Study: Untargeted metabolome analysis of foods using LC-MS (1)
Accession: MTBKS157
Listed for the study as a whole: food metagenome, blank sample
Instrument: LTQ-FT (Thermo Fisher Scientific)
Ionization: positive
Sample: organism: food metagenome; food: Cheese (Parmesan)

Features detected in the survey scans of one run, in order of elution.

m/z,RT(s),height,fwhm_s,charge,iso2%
417.921,2347,7.1e5,12,3,-
1062.181,2347,4.7e5,22,-,-
600.343,2347,3.1e5,10,-,-
726.079,2347,2.8e5,24,3,-
730.213,2348,5.3e5,12,-,-
767.937,2348,4.9e5,15,-,-
807.458,2348,4.4e5,8,3,-
957.674,2348,3.6e5,24,2,-
957.800,2348,3.5e5,18,-,-
806.797,2348,3.0e5,15,-,-
807.019,2348,2.8e5,15,-,-
1061.607,2350,1.0e6,19,-,-
742.429,2350,9.9e5,10,-,-
929.032,2350,8.7e5,19,-,-
743.526,2350,7.2e5,15,-,-
1061.466,2350,5.1e5,24,-,-
675.932,2350,3.6e5,22,-,-
1061.322,2350,3.5e5,25,-,-
929.282,2352,1.1e6,24,-,-
826.029,2352,1.0e6,20,-,-
1061.894,2352,9.5e5,22,-,-
928.907,2352,6.5e5,18,-,-
743.726,2352,6.3e5,20,-,-
825.806,2352,6.2e5,19,3,-
743.625,2352,6.0e5,27,-,-
700.173,2352,5.4e5,17,-,-
730.013,2352,5.0e5,14,-,-
1062.038,2352,5.0e5,24,-,-
730.415,2352,4.5e5,15,-,-
608.345,2352,3.9e5,7,3,-
630.457,2352,3.5e5,20,-,-
958.052,2352,3.5e5,27,-,-
676.023,2352,3.3e5,25,-,-
676.206,2352,3.3e5,17,-,-
729.813,2352,2.9e5,7,-,-
800.020,2352,2.6e5,22,-,-
700.730,2352,2.6e5,18,-,-
608.512,2353,6.1e5,12,3,-
928.780,2353,3.8e5,25,-,-
826.364,2353,3.4e5,29,-,-
573.143,2353,2.7e5,18,-,-
1061.750,2355,8.5e5,22,-,-
743.427,2355,7.5e5,24,-,-
787.571,2355,5.1e5,27,-,-
899.645,2355,3.3e5,22,1,-
899.932,2355,3.1e5,14,-,-
907.894,2355,2.8e5,14,-,-
700.396,2357,6.6e5,12,-,-
787.820,2357,5.4e5,18,-,-
900.080,2359,6.8e5,20,-,-
700.286,2359,5.6e5,17,-,-
900.366,2359,5.5e5,17,-,-
900.509,2359,3.9e5,32,-,-
929.658,2359,3.4e5,34,-,-
1050.429,2359,3.1e5,17,-,-
573.235,2359,2.8e5,10,-,-
913.147,2360,7.2e5,12,-,-
1043.451,2360,7.0e5,12,-,-
900.223,2360,7.0e5,22,-,-
913.020,2360,6.8e5,12,-,-
700.508,2360,4.9e5,27,-,-
899.794,2360,4.3e5,10,-,-
787.946,2360,4.3e5,24,-,-
730.516,2360,3.4e5,8,-,-
1043.167,2360,3.1e5,15,-,-
876.981,2360,3.1e5,17,-,-
913.522,2360,2.9e5,18,-,-
913.271,2362,7.3e5,12,-,-
1043.306,2362,6.9e5,15,-,-
231.113,2362,6.7e5,22,-,-
811.573,2362,6.0e5,12,3,-
730.616,2362,5.9e5,18,-,-
811.684,2362,5.4e5,12,-,-
1043.736,2362,4.7e5,12,-,-
912.894,2362,4.6e5,13,2,-
974.313,2362,3.6e5,22,-,-
630.257,2362,3.5e5,8,-,-
812.129,2362,3.5e5,12,-,-
915.395,2362,3.4e5,23,-,-
788.070,2362,3.1e5,35,-,-
912.204,2362,2.7e5,15,-,-
797.349,2362,2.7e5,22,-,-
1043.589,2363,7.7e5,10,-,-
787.695,2363,6.2e5,18,-,-
811.795,2363,5.4e5,13,-,-
899.938,2363,5.2e5,18,-,-
613.806,2363,4.0e5,8,-,-
730.904,2363,3.2e5,18,-,-
812.020,2363,3.2e5,13,-,-
630.356,2363,2.7e5,20,-,-
730.820,2363,2.6e5,24,-,-
877.082,2363,2.6e5,17,-,-
883.505,2365,8.5e5,20,-,-
588.670,2365,5.7e5,20,-,-
1040.574,2365,3.4e5,24,-,-
1049.759,2365,3.3e5,18,3,-
787.445,2365,3.3e5,17,-,-
1412.012,2365,3.2e5,22,-,-
730.717,2365,3.1e5,13,-,-
925.288,2365,3.0e5,8,-,-
